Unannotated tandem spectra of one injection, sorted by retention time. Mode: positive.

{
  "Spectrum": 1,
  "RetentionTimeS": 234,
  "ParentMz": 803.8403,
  "ms2": [[183.154, 35], [229.153, 1000], [230.156, 145], [231.160, 46], [340.158, 46], [559.233, 48], [689.763, 41], [699.240, 49], [787.384, 46], [788.386, 42], [792.851, 63], [798.310, 134], [799.325, 36], [803.830, 160]]
}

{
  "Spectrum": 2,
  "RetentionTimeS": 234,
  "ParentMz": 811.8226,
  "ms2": [[229.151, 556], [230.155, 103], [244.089, 50], [361.220, 93], [460.270, 53], [542.769, 51], [559.269, 54], [569.333, 62], [586.998, 65], [770.472, 57], [793.172, 52], [798.345, 58], [804.324, 66], [811.826, 1000]]
}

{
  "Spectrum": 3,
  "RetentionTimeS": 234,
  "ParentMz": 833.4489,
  "ms2": [[136.070, 120], [229.154, 1000], [230.160, 251], [338.195, 131], [341.182, 194], [583.241, 126], [584.602, 160], [630.129, 138], [655.031, 118], [710.722, 114], [785.156, 136], [830.791, 155], [831.402, 220], [833.455, 180]]
}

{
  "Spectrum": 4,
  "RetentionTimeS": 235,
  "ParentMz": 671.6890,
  "ms2": [[120.076, 100], [159.092, 58], [263.137, 1000], [263.182, 71], [264.140, 223], [313.151, 67], [323.172, 93], [476.913, 64], [544.296, 98], [573.811, 90], [584.305, 53], [585.296, 52], [669.854, 65], [669.903, 58]]
}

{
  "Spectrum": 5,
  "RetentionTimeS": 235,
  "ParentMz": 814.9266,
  "ms2": [[229.151, 364], [316.189, 76], [342.203, 94], [361.204, 90], [362.205, 77], [456.243, 107], [699.349, 99], [727.394, 85], [781.613, 80], [811.820, 359], [812.326, 411], [812.846, 144], [813.322, 268], [814.923, 1000]]
}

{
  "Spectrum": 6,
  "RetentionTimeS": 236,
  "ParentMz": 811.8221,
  "ms2": [[229.150, 654], [262.150, 209], [342.209, 190], [344.208, 138], [437.257, 118], [486.717, 116], [512.323, 135], [569.325, 237], [613.912, 123], [682.845, 138], [729.377, 141], [774.436, 160], [809.742, 118], [811.817, 1000]]
}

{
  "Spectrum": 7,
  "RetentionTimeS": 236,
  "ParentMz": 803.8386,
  "ms2": [[159.094, 95], [229.154, 1000], [344.143, 93], [415.238, 90], [455.170, 122], [573.263, 107], [649.295, 93], [690.787, 89], [699.243, 137], [703.972, 99], [731.331, 109], [793.780, 118], [798.312, 125], [800.459, 105]]
}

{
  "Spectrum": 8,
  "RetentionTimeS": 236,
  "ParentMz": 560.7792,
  "ms2": [[132.098, 402], [136.070, 164], [215.138, 205], [223.104, 849], [231.165, 371], [251.102, 524], [287.136, 275], [370.170, 197], [380.144, 1000], [381.147, 394], [398.166, 669], [452.224, 166], [493.229, 252], [497.231, 464]]
}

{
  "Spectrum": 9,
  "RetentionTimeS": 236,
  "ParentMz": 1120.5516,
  "ms2": [[416.250, 34], [497.241, 49], [590.280, 56], [628.333, 552], [629.328, 139], [630.329, 37], [741.409, 76], [742.410, 90], [779.357, 34], [890.398, 97], [891.396, 49], [989.462, 100], [990.452, 62], [1120.550, 1000]]
}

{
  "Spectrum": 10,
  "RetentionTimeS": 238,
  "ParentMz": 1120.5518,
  "ms2": [[138.046, 102], [213.155, 79], [408.204, 94], [497.241, 117], [514.266, 79], [528.285, 108], [628.334, 365], [629.327, 258], [721.830, 80], [741.402, 157], [840.720, 101], [989.455, 168], [1075.511, 83], [1120.549, 1000]]
}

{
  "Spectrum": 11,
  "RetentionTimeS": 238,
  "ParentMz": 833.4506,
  "ms2": [[86.088, 174], [136.069, 238], [229.150, 1000], [232.164, 125], [487.268, 136], [623.335, 120], [680.337, 126], [704.366, 121], [717.874, 124], [718.367, 155], [774.400, 137], [810.823, 125], [829.973, 120], [831.451, 160]]
}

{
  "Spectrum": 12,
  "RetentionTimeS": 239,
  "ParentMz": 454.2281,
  "ms2": [[113.067, 173], [120.076, 379], [130.081, 179], [132.098, 516], [173.132, 176], [202.079, 177], [229.153, 1000], [230.074, 503], [230.155, 166], [261.153, 183], [297.152, 186], [315.164, 267], [343.154, 495], [344.164, 161]]
}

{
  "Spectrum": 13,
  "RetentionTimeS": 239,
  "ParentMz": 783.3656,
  "ms2": [[183.146, 266], [205.097, 98], [211.142, 380], [229.149, 86], [318.173, 96], [369.137, 691], [370.146, 216], [415.233, 1000], [416.237, 311], [466.191, 578], [551.284, 369], [552.276, 101], [579.271, 284], [580.263, 127]]
}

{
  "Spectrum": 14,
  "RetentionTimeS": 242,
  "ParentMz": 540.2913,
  "ms2": [[120.076, 116], [129.100, 104], [173.126, 581], [174.127, 172], [201.119, 169], [217.128, 74], [225.122, 73], [242.184, 78], [249.121, 83], [263.138, 1000], [264.138, 172], [277.116, 124], [325.176, 81], [412.220, 102]]
}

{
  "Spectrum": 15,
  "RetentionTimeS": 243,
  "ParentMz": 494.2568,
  "ms2": [[110.066, 594], [136.071, 431], [155.077, 307], [166.054, 177], [197.099, 158], [208.067, 244], [225.096, 1000], [235.117, 307], [240.167, 259], [277.110, 226], [372.175, 255], [410.705, 186], [424.707, 513], [425.212, 257]]
}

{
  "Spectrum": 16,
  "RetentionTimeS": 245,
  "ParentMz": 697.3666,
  "ms2": [[201.116, 228], [342.204, 216], [381.263, 220], [470.275, 516], [528.270, 186], [540.274, 189], [555.379, 177], [571.733, 190], [583.347, 382], [603.333, 182], [647.763, 208], [653.324, 200], [695.345, 312], [697.371, 1000]]
}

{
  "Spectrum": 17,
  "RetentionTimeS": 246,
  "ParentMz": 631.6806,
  "ms2": [[136.070, 210], [147.106, 133], [216.144, 66], [218.091, 58], [278.152, 65], [286.150, 60], [399.229, 59], [441.967, 58], [472.844, 61], [479.098, 63], [509.740, 66], [519.787, 60], [554.293, 98], [631.680, 1000]]
}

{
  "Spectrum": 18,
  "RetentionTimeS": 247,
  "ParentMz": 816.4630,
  "ms2": [[199.180, 174], [229.153, 205], [255.145, 153], [272.175, 379], [297.153, 195], [300.160, 177], [315.166, 321], [400.247, 186], [414.214, 311], [501.241, 259], [596.326, 254], [614.324, 559], [727.408, 219], [816.464, 1000]]
}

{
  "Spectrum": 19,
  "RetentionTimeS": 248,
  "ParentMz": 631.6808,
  "ms2": [[86.101, 161], [120.074, 243], [147.108, 163], [159.088, 98], [173.126, 146], [235.106, 114], [263.136, 113], [277.118, 96], [508.210, 115], [516.568, 101], [591.941, 97], [615.272, 95], [629.320, 131], [631.680, 1000]]
}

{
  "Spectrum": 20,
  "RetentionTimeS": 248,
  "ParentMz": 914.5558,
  "ms2": [[303.165, 201], [415.253, 148], [456.247, 217], [500.266, 142], [552.304, 139], [571.307, 215], [613.398, 243], [652.380, 213], [670.381, 332], [744.172, 201], [747.462, 147], [765.445, 174], [783.460, 156], [914.555, 1000]]
}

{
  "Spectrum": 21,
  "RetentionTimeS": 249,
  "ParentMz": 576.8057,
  "ms2": [[120.077, 338], [219.146, 1000], [220.148, 127], [230.085, 89], [247.139, 389], [361.185, 175], [362.209, 111], [417.247, 77], [418.247, 87], [476.212, 125], [511.282, 80], [564.313, 212], [574.809, 105], [576.805, 281]]
}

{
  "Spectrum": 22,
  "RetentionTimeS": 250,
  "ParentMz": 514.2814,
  "ms2": [[86.090, 943], [129.100, 407], [173.125, 477], [174.126, 311], [199.178, 301], [203.096, 576], [227.168, 351], [231.168, 323], [255.163, 319], [271.199, 344], [284.197, 1000], [312.152, 670], [313.167, 315], [373.233, 445]]
}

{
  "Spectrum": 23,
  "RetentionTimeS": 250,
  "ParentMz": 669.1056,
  "ms2": [[121.081, 84], [143.113, 533], [171.110, 393], [173.125, 89], [217.116, 1000], [218.121, 99], [270.141, 218], [271.147, 111], [288.153, 204], [289.156, 159], [306.715, 95], [332.147, 113], [611.415, 248], [612.422, 134]]
}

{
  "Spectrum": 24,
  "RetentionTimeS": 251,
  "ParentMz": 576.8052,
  "ms2": [[86.089, 105], [120.076, 792], [129.096, 97], [219.147, 1000], [220.151, 228], [247.143, 605], [288.203, 108], [362.206, 187], [476.213, 177], [511.251, 104], [564.311, 402], [565.314, 123], [574.804, 153], [576.807, 707]]
}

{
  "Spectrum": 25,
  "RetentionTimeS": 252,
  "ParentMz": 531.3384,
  "ms2": [[86.091, 177], [129.097, 349], [171.109, 137], [187.142, 1000], [188.142, 177], [199.178, 249], [215.139, 559], [227.172, 198], [240.130, 165], [252.133, 232], [339.168, 141], [357.171, 187], [385.242, 176], [497.330, 207]]
}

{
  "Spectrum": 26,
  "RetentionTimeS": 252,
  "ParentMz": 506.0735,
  "ms2": [[129.100, 269], [155.079, 138], [157.091, 142], [171.110, 128], [187.141, 1000], [199.176, 155], [215.131, 323], [226.149, 234], [227.171, 207], [240.129, 146], [260.195, 170], [283.179, 178], [339.166, 199], [369.219, 209]]
}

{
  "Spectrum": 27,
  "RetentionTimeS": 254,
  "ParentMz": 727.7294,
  "ms2": [[86.088, 100], [187.141, 1000], [215.135, 463], [472.286, 107], [573.285, 94], [591.289, 146], [626.312, 157], [655.368, 106], [679.303, 150], [702.318, 113], [717.735, 114], [721.388, 173], [721.488, 106], [727.723, 227]]
}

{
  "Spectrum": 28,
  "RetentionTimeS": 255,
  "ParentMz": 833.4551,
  "ms2": [[215.136, 846], [229.151, 629], [558.794, 436], [584.822, 580], [585.319, 459], [585.824, 371], [614.352, 338], [614.840, 382], [615.351, 498], [665.363, 951], [665.864, 1000], [800.427, 381], [831.439, 462], [831.936, 500]]
}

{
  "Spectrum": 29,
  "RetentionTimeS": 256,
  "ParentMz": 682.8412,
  "ms2": [[186.122, 92], [199.063, 84], [213.150, 97], [215.134, 108], [229.145, 84], [263.138, 1000], [264.140, 124], [541.262, 87], [557.224, 102], [562.589, 93], [606.257, 90], [633.222, 90], [674.316, 104], [680.333, 87]]
}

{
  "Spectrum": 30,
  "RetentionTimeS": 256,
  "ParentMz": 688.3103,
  "ms2": [[104.048, 208], [129.060, 99], [159.087, 1000], [212.101, 123], [240.094, 428], [241.097, 107], [290.128, 200], [301.155, 355], [302.156, 129], [318.126, 206], [318.178, 267], [371.137, 265], [529.218, 223], [557.218, 261]]
}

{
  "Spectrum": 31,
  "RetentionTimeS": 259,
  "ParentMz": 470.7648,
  "ms2": [[86.093, 524], [120.078, 638], [237.132, 1000], [254.166, 439], [255.159, 359], [259.153, 380], [263.136, 466], [294.011, 442], [294.142, 448], [294.160, 393], [312.152, 856], [373.070, 460], [380.713, 365], [419.241, 503]]
}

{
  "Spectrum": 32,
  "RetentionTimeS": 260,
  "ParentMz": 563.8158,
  "ms2": [[173.089, 421], [185.094, 458], [197.132, 421], [254.158, 394], [302.147, 636], [313.155, 519], [326.172, 391], [330.964, 401], [397.246, 643], [425.238, 1000], [478.223, 448], [519.679, 421], [530.248, 461], [543.213, 404]]
}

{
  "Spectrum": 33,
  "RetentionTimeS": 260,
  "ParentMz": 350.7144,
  "ms2": [[106.062, 574], [114.032, 487], [116.027, 145], [146.057, 147], [160.039, 1000], [174.051, 139], [189.068, 166], [197.123, 150], [201.063, 214], [201.119, 459], [229.115, 191], [259.073, 153], [305.102, 148], [333.082, 145]]
}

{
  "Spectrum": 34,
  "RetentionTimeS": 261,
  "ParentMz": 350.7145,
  "ms2": [[86.090, 93], [106.060, 400], [114.032, 467], [160.040, 1000], [161.040, 89], [164.066, 93], [173.065, 88], [174.054, 79], [189.067, 167], [201.061, 179], [201.119, 379], [213.064, 109], [229.114, 231], [259.070, 103]]
}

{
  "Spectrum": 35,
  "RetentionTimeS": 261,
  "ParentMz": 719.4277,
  "ms2": [[136.071, 386], [246.089, 849], [359.171, 682], [361.171, 225], [441.289, 212], [458.237, 479], [472.252, 722], [473.258, 401], [554.300, 474], [570.347, 234], [571.327, 1000], [672.979, 212], [717.410, 471], [719.422, 922]]
}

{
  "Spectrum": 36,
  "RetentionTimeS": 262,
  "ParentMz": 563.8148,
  "ms2": [[173.127, 976], [197.123, 512], [201.119, 388], [254.161, 386], [284.154, 604], [294.141, 567], [302.168, 529], [312.155, 874], [342.696, 494], [351.698, 1000], [379.237, 866], [397.242, 865], [407.226, 731], [425.241, 443]]
}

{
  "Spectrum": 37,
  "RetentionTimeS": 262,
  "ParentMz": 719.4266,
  "ms2": [[246.089, 579], [263.135, 196], [359.171, 729], [423.261, 267], [440.287, 230], [442.260, 181], [458.236, 253], [472.256, 1000], [473.255, 342], [531.268, 169], [543.336, 356], [571.320, 563], [572.319, 183], [719.425, 639]]
}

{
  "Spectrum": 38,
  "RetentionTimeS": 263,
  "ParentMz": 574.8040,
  "ms2": [[129.101, 34], [216.162, 31], [225.119, 43], [302.172, 57], [312.159, 34], [397.253, 51], [407.232, 42], [486.250, 34], [493.223, 31], [505.935, 31], [525.277, 223], [525.782, 103], [526.269, 37], [574.807, 1000]]
}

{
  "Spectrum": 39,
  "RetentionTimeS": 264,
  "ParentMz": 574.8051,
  "ms2": [[86.088, 33], [166.082, 35], [173.123, 46], [197.124, 53], [245.102, 33], [341.258, 33], [351.696, 48], [398.163, 39], [407.231, 63], [525.271, 206], [525.774, 86], [526.278, 50], [559.799, 48], [574.802, 1000]]
}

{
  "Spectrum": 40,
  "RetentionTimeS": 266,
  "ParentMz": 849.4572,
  "ms2": [[212.097, 122], [229.149, 171], [231.172, 124], [359.176, 133], [441.905, 123], [574.292, 556], [725.393, 241], [748.555, 128], [784.387, 182], [791.313, 124], [807.996, 209], [815.470, 384], [815.516, 159], [849.466, 1000]]
}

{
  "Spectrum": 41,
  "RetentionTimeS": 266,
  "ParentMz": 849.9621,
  "ms2": [[155.082, 120], [249.123, 165], [261.116, 141], [400.216, 137], [574.291, 514], [575.304, 167], [687.371, 175], [702.353, 148], [785.388, 127], [790.927, 130], [791.432, 119], [802.827, 137], [808.006, 176], [849.962, 1000]]
}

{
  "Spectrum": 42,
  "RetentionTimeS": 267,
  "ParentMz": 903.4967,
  "ms2": [[213.157, 125], [267.134, 134], [342.199, 92], [346.211, 98], [441.278, 110], [477.276, 198], [478.273, 202], [560.342, 126], [588.339, 311], [589.335, 146], [670.854, 98], [717.964, 96], [842.894, 92], [903.499, 1000]]
}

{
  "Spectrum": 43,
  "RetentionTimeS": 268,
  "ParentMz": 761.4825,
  "ms2": [[171.119, 69], [187.143, 135], [201.083, 75], [215.138, 285], [302.167, 229], [513.334, 153], [558.792, 64], [571.317, 179], [610.893, 84], [611.402, 144], [626.415, 122], [654.417, 204], [654.922, 76], [761.482, 1000]]
}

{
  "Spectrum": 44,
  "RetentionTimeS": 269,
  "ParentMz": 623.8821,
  "ms2": [[171.111, 27], [187.143, 106], [215.133, 53], [268.127, 22], [297.202, 24], [300.153, 25], [302.167, 25], [458.709, 27], [537.093, 28], [540.009, 34], [545.899, 23], [566.111, 31], [606.086, 23], [622.027, 1000]]
}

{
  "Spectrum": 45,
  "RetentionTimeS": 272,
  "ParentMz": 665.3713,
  "ms2": [[173.126, 1000], [174.127, 117], [201.121, 228], [212.100, 103], [249.158, 65], [262.084, 95], [288.151, 155], [375.168, 99], [428.284, 302], [442.266, 118], [587.324, 243], [591.353, 237], [592.354, 134], [645.830, 66]]
}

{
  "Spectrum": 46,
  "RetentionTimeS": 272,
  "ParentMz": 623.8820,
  "ms2": [[132.095, 30], [143.117, 31], [185.091, 33], [187.141, 404], [188.145, 39], [215.138, 330], [226.154, 38], [302.169, 58], [313.149, 32], [357.181, 31], [548.590, 30], [566.085, 35], [619.622, 30], [622.029, 1000]]
}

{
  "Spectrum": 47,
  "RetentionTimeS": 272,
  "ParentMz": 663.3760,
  "ms2": [[136.072, 137], [147.108, 160], [173.125, 1000], [201.122, 650], [428.285, 487], [442.264, 233], [458.255, 138], [545.782, 123], [587.326, 123], [588.794, 227], [591.346, 445], [591.393, 174], [631.338, 142], [661.820, 121]]
}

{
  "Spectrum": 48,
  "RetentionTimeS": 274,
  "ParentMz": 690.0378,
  "ms2": [[86.093, 62], [86.104, 61], [175.085, 87], [186.130, 67], [215.138, 1000], [216.135, 130], [349.155, 62], [428.212, 127], [569.335, 80], [586.334, 81], [635.362, 68], [676.177, 70], [686.160, 72], [688.373, 80]]
}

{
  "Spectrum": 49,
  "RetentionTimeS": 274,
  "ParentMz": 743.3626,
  "ms2": [[104.046, 228], [159.091, 111], [246.089, 365], [333.121, 188], [417.241, 192], [462.181, 110], [480.186, 168], [579.258, 134], [693.295, 100], [734.346, 123], [734.876, 147], [735.253, 97], [735.351, 101], [743.363, 1000]]
}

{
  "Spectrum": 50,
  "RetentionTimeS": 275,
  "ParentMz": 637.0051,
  "ms2": [[120.074, 217], [136.069, 117], [219.145, 1000], [247.142, 164], [379.116, 112], [446.275, 187], [519.746, 115], [588.346, 114], [594.345, 128], [598.357, 167], [603.801, 161], [630.997, 222], [632.665, 115], [635.069, 112]]
}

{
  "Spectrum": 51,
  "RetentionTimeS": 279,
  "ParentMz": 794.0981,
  "ms2": [[136.075, 434], [407.736, 1000], [408.240, 377], [489.267, 424], [489.776, 410], [533.290, 381], [588.804, 263], [605.551, 401], [645.346, 490], [645.843, 283], [701.881, 456], [702.390, 289], [783.405, 492], [783.910, 342]]
}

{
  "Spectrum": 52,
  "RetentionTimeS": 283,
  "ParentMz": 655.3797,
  "ms2": [[212.103, 482], [246.089, 410], [280.162, 228], [325.188, 289], [359.174, 942], [360.173, 288], [440.280, 413], [442.267, 1000], [458.242, 377], [472.257, 975], [509.277, 295], [554.297, 292], [571.321, 689], [622.358, 327]]
}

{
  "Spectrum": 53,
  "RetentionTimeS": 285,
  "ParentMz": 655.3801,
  "ms2": [[212.099, 225], [246.085, 401], [325.182, 317], [359.171, 974], [425.238, 389], [427.238, 255], [442.265, 1000], [443.272, 220], [472.258, 914], [473.257, 361], [554.305, 256], [571.324, 732], [572.318, 294], [622.355, 380]]
}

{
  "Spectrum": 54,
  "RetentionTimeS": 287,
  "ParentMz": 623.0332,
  "ms2": [[103.000, 103], [129.097, 131], [147.076, 113], [287.946, 105], [340.712, 127], [353.946, 105], [420.448, 107], [455.979, 122], [475.986, 254], [478.001, 134], [489.905, 100], [540.014, 593], [558.008, 314], [623.034, 1000]]
}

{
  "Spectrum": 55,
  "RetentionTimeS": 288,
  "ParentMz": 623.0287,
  "ms2": [[120.074, 597], [136.069, 265], [190.975, 294], [199.181, 294], [325.121, 237], [341.188, 252], [351.967, 252], [393.968, 369], [398.989, 254], [435.970, 298], [475.996, 553], [477.992, 298], [540.005, 969], [623.034, 1000]]
}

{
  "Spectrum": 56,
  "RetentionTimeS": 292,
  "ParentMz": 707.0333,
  "ms2": [[197.107, 82], [229.152, 1000], [230.152, 93], [243.131, 191], [246.086, 115], [249.132, 82], [300.192, 243], [302.145, 130], [341.733, 101], [345.157, 213], [345.186, 166], [373.176, 148], [431.218, 84], [583.255, 104]]
}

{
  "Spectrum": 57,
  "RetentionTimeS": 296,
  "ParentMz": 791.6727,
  "ms2": [[518.902, 99], [596.378, 128], [605.548, 1000], [606.543, 195], [607.561, 121], [612.448, 90], [623.003, 94], [729.134, 100], [734.085, 90], [746.165, 139], [762.826, 112], [783.028, 109], [790.070, 125], [791.672, 595]]
}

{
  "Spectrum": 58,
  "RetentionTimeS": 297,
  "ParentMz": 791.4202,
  "ms2": [[129.098, 105], [233.116, 100], [567.399, 102], [603.523, 214], [605.553, 1000], [606.547, 442], [607.556, 104], [663.374, 197], [732.889, 99], [754.411, 104], [779.899, 100], [789.069, 156], [789.742, 168], [791.425, 721]]
}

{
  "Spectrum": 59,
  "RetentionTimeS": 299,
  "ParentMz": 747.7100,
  "ms2": [[104.052, 112], [201.066, 100], [246.091, 260], [333.118, 91], [334.122, 99], [434.206, 109], [435.172, 93], [480.202, 101], [660.859, 104], [703.373, 143], [741.390, 105], [742.028, 133], [742.699, 142], [747.705, 1000]]
}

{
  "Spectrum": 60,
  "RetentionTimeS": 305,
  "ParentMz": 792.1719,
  "ms2": [[86.093, 64], [107.025, 59], [168.038, 69], [171.073, 72], [494.279, 72], [603.528, 83], [605.549, 1000], [606.402, 58], [606.547, 599], [607.555, 132], [622.921, 66], [686.808, 68], [750.635, 70], [792.179, 100]]
}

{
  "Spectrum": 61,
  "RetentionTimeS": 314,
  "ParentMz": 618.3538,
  "ms2": [[120.074, 320], [129.098, 265], [185.158, 374], [231.170, 1000], [234.132, 170], [262.111, 230], [390.186, 352], [446.732, 169], [503.282, 233], [504.743, 205], [509.964, 163], [518.264, 177], [519.207, 196], [607.283, 178]]
}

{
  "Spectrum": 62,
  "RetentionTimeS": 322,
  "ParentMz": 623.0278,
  "ms2": [[136.071, 252], [183.146, 266], [188.096, 334], [311.005, 235], [351.965, 242], [352.951, 386], [393.964, 240], [395.228, 261], [475.997, 384], [477.992, 1000], [523.066, 249], [539.998, 988], [541.000, 282], [623.036, 901]]
}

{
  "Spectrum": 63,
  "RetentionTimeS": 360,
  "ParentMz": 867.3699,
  "ms2": [[129.101, 113], [298.140, 81], [310.212, 86], [324.190, 76], [433.083, 74], [438.201, 107], [453.165, 1000], [454.172, 225], [455.165, 141], [587.279, 80], [605.555, 156], [606.549, 158], [634.377, 95], [864.511, 74]]
}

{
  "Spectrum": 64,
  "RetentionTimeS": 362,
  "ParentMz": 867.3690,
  "ms2": [[155.085, 68], [171.071, 102], [187.140, 86], [262.085, 78], [322.137, 68], [343.197, 134], [437.185, 172], [453.168, 1000], [454.169, 324], [455.160, 99], [569.343, 67], [603.531, 70], [605.545, 207], [789.417, 69]]
}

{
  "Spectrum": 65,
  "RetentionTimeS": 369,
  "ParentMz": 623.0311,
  "ms2": [[119.083, 124], [149.058, 128], [181.092, 155], [217.148, 157], [241.062, 130], [245.225, 128], [283.027, 124], [361.283, 213], [408.795, 128], [479.239, 120], [562.272, 242], [601.870, 127], [614.139, 169], [623.029, 1000]]
}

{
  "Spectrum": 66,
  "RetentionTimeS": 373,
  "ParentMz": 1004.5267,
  "ms2": [[136.074, 157], [283.128, 666], [284.128, 262], [337.104, 160], [396.163, 173], [414.170, 1000], [415.176, 192], [513.236, 521], [514.233, 234], [866.789, 157], [867.473, 172], [910.141, 155], [965.182, 218], [1004.534, 326]]
}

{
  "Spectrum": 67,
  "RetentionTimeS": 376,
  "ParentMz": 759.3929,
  "ms2": [[86.111, 109], [136.075, 166], [169.126, 97], [184.070, 1000], [187.142, 223], [215.137, 119], [343.194, 132], [577.524, 165], [676.387, 101], [698.133, 95], [705.389, 106], [730.452, 97], [748.432, 113], [756.553, 140]]
}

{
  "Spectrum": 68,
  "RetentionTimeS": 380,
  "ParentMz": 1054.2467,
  "ms2": [[230.160, 56], [280.194, 56], [339.108, 86], [358.170, 1000], [359.174, 185], [360.177, 83], [471.246, 112], [472.256, 56], [741.836, 59], [785.914, 56], [842.446, 65], [951.070, 73], [1011.628, 76], [1054.239, 297]]
}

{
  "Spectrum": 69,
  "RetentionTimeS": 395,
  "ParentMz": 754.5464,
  "ms2": [[159.085, 81], [184.071, 383], [200.139, 144], [260.193, 147], [268.230, 111], [337.268, 121], [382.266, 491], [383.267, 118], [442.300, 88], [467.345, 91], [495.350, 340], [613.554, 81], [614.545, 83], [754.541, 1000]]
}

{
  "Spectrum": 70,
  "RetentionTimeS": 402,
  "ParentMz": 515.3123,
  "ms2": [[104.102, 228], [105.106, 27], [146.979, 88], [313.268, 41], [359.180, 23], [419.258, 23], [459.247, 1000], [460.251, 68], [478.332, 80], [479.328, 33], [485.770, 38], [486.282, 22], [515.310, 147]]
}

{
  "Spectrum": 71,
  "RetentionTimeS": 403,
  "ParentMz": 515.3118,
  "ms2": [[104.100, 154], [177.005, 33], [198.118, 90], [211.085, 49], [228.131, 33], [249.181, 51], [270.089, 41], [281.198, 35], [295.024, 38], [459.248, 1000], [459.306, 60], [478.324, 52], [489.108, 45], [496.336, 68]]
}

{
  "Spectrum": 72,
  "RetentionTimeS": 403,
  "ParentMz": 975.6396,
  "ms2": [[230.158, 57], [243.108, 56], [264.265, 230], [284.175, 56], [485.248, 84], [496.336, 1000], [497.341, 369], [518.320, 190], [612.608, 71], [630.613, 208], [631.617, 110], [693.390, 52], [916.963, 59], [954.711, 95]]
}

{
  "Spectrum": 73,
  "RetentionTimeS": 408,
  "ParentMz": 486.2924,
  "ms2": [[98.978, 75], [109.097, 67], [125.092, 30], [131.103, 28], [155.009, 159], [165.165, 36], [173.017, 108], [237.222, 32], [239.233, 40], [257.247, 43], [313.271, 1000], [314.277, 219], [315.283, 68], [423.218, 34]]
}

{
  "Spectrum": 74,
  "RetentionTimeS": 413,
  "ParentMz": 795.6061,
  "ms2": [[184.069, 1000], [185.075, 58], [341.301, 46], [457.214, 33], [544.331, 37], [575.351, 32], [605.544, 78], [606.549, 180], [607.553, 118], [608.562, 87], [643.836, 28], [651.547, 33], [655.572, 52], [795.613, 53]]
}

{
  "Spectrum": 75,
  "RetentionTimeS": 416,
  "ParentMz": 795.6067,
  "ms2": [[95.078, 28], [184.071, 1000], [185.075, 56], [187.093, 34], [266.257, 38], [337.266, 30], [352.274, 35], [353.289, 30], [361.209, 27], [605.531, 72], [606.552, 367], [607.559, 170], [608.558, 55], [655.556, 50]]
}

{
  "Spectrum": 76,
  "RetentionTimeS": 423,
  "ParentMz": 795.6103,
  "ms2": [[104.106, 43], [184.070, 1000], [185.072, 71], [265.245, 30], [342.312, 25], [605.544, 64], [606.553, 258], [607.556, 197], [608.567, 56], [625.514, 29], [653.534, 37], [655.559, 28], [656.575, 35], [733.341, 25]]
}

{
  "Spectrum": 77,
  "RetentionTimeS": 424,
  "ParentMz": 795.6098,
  "ms2": [[184.070, 1000], [185.073, 99], [186.074, 26], [195.003, 26], [339.289, 27], [604.542, 30], [605.551, 59], [606.551, 218], [607.556, 128], [608.557, 42], [625.522, 26], [653.553, 33], [656.579, 30], [795.605, 61]]
}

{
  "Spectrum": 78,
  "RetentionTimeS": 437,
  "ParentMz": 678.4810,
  "ms2": [[133.085, 218], [163.107, 62], [184.072, 1000], [185.076, 93], [221.132, 93], [240.100, 61], [247.202, 105], [277.138, 62], [291.228, 136], [292.235, 70], [403.224, 62], [462.259, 63], [489.247, 70], [663.457, 62]]
}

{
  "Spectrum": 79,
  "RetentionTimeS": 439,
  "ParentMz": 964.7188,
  "ms2": [[176.131, 21], [291.223, 38], [341.304, 290], [342.310, 61], [421.271, 25], [464.312, 139], [465.318, 33], [482.323, 1000], [483.327, 275], [484.334, 52], [964.729, 20]]
}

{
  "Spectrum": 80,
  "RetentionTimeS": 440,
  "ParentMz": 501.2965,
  "ms2": [[145.991, 21], [341.303, 101], [443.256, 64], [461.263, 1000], [462.264, 64], [495.234, 27]]
}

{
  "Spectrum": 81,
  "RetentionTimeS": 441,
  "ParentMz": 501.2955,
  "ms2": [[133.086, 167], [140.072, 89], [153.055, 81], [195.000, 167], [291.144, 72], [293.224, 68], [341.308, 183], [359.200, 116], [361.275, 89], [367.237, 73], [443.249, 203], [461.265, 1000], [462.263, 131], [485.349, 137]]
}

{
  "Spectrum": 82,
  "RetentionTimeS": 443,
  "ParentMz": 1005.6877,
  "ms2": [[104.101, 96], [184.072, 68], [219.136, 48], [292.083, 44], [305.098, 49], [353.996, 41], [482.311, 65], [506.361, 46], [524.372, 1000], [525.379, 312], [546.359, 143], [603.274, 46], [795.415, 46], [892.365, 41]]
}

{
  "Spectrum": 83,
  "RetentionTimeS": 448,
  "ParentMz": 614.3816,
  "ms2": [[126.053, 84], [138.051, 1000], [139.054, 96], [168.061, 285], [186.074, 293], [204.084, 553], [264.265, 807], [265.268, 176], [366.137, 349], [367.143, 87], [502.496, 398], [503.498, 86], [520.507, 494], [521.512, 168]]
}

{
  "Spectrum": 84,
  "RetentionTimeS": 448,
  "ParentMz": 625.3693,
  "ms2": [[138.048, 86], [161.091, 91], [168.059, 93], [204.085, 89], [251.124, 209], [264.266, 277], [267.118, 92], [353.199, 90], [375.241, 106], [452.248, 119], [616.367, 224], [616.862, 123], [622.025, 1000], [623.026, 171]]
}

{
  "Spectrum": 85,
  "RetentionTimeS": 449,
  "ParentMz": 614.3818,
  "ms2": [[126.050, 103], [138.051, 903], [144.062, 114], [168.063, 717], [186.078, 222], [204.084, 618], [264.267, 1000], [265.268, 265], [282.279, 222], [366.136, 349], [490.497, 96], [502.497, 368], [520.506, 557], [521.506, 277]]
}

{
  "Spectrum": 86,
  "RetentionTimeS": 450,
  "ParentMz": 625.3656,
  "ms2": [[138.051, 169], [185.124, 77], [252.130, 98], [264.266, 123], [323.186, 87], [341.307, 146], [371.168, 95], [388.109, 102], [520.508, 98], [579.029, 92], [622.031, 1000], [623.032, 205], [623.307, 89], [623.405, 81]]
}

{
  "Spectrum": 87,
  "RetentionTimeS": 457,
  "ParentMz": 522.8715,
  "ms2": [[155.008, 42], [173.015, 71], [184.072, 208], [233.167, 48], [260.047, 44], [267.268, 102], [339.292, 84], [341.303, 1000], [342.305, 45], [354.295, 146], [368.783, 41], [421.265, 124], [506.356, 74], [521.271, 54]]
}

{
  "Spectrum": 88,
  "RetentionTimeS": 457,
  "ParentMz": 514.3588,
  "ms2": [[98.979, 40], [117.089, 125], [155.008, 84], [195.116, 39], [225.118, 40], [247.056, 53], [249.254, 49], [341.303, 1000], [342.304, 238], [343.311, 97], [463.303, 39], [473.302, 59], [503.323, 59], [511.387, 75]]
}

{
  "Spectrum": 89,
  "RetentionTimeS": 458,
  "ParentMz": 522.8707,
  "ms2": [[104.103, 74], [106.044, 77], [155.005, 55], [184.069, 301], [187.070, 53], [221.138, 41], [267.170, 43], [341.302, 1000], [342.316, 71], [419.326, 45], [421.277, 120], [431.489, 50], [489.506, 54], [521.339, 57]]
}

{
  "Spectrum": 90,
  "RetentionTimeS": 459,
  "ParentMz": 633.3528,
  "ms2": [[122.027, 84], [138.050, 221], [159.097, 118], [223.123, 89], [242.292, 81], [244.164, 86], [264.267, 173], [337.111, 121], [339.294, 120], [347.238, 91], [365.092, 84], [520.508, 104], [583.670, 88], [633.351, 1000]]
}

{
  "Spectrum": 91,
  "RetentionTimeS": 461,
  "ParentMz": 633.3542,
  "ms2": [[197.081, 89], [204.076, 82], [219.019, 80], [261.032, 104], [264.271, 154], [291.298, 112], [321.045, 122], [366.129, 85], [450.793, 140], [536.121, 83], [542.304, 98], [553.322, 85], [612.280, 86], [633.352, 1000]]
}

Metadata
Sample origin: Homo sapiens
MS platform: maXis
Preparation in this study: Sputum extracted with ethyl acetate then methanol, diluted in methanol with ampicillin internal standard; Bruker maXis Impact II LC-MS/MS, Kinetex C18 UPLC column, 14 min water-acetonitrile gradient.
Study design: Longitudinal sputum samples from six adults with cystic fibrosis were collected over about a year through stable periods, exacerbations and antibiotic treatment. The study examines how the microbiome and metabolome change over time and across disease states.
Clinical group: cystic fibrosis
Material: sputum
Extract: ethyl acetate and methanol
Method: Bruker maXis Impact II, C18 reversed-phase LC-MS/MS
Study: Longitudinal CF Sputum Samples
Accession: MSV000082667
